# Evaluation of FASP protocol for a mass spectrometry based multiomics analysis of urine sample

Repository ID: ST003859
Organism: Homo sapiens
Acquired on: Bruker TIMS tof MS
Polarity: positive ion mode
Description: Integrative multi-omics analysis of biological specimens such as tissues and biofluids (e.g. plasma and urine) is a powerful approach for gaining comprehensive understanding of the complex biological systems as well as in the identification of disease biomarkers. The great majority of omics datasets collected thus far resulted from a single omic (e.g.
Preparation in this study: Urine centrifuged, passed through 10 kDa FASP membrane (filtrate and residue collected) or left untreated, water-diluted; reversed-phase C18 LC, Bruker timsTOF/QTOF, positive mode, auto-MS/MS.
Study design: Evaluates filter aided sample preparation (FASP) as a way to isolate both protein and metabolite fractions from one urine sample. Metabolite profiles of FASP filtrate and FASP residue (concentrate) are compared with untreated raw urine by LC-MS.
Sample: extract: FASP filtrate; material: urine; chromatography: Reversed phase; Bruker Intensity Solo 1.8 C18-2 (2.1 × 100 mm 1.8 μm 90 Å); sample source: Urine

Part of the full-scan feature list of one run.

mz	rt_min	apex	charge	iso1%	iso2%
166.048	3.61	5.8e3	-	-	-
402.109	3.61	1.8e3	1	36	-
167.053	3.62	2.4e3	-	-	-
342.077	3.63	2.9e3	-	-	-
210.073	3.63	2.1e3	1	22	-
238.152	3.73	8.8e3	-	-	-
242.155	3.73	8.1e3	-	-	-
303.065	3.73	3.9e3	-	-	-
330.114	3.73	3.5e3	-	-	-
164.072	3.74	4.5e3	-	-	-
85.027	3.74	2.2e3	-	-	-
147.046	3.75	1.8e3	-	-	-
499.109	3.77	6.1e3	-	-	-
259.089	3.77	5.8e3	1	15	-
321.077	3.77	5.6e3	-	-	-
343.059	3.77	5.3e3	-	-	-
236.111	3.77	4.3e3	1	20	-
167.068	3.78	3.2e3	-	-	-
241.079	3.78	1.7e3	-	-	-
378.134	3.80	4.2e3	1	24	-
383.089	3.81	3.2e3	-	-	-
238.090	3.81	2.0e3	-	-	-
145.047	3.82	7.9e3	-	-	-
60.080	3.82	2.2e3	-	-	-
385.124	3.83	6.2e3	-	-	-
374.125	3.83	3.9e3	1	18	-
159.063	3.83	2.4e3	-	-	-
515.203	3.88	5.3e3	1	29	-
112.049	3.89	7.4e3	1	7	-
187.105	3.93	2.6e3	-	-	-
233.110	3.95	6.1e3	-	-	-
221.062	3.95	2.6e3	1	16	-
289.146	3.97	2.3e3	-	-	-
226.152	4.01	3.5e3	1	17	-
215.100	4.03	3.0e3	-	-	-
196.094	4.09	2.2e3	1	20	-
283.136	4.19	2.3e3	-	-	-
267.130	4.21	8.5e3	1	18	-
420.119	4.21	5.8e3	-	-	-
412.118	4.21	2.1e3	-	-	-
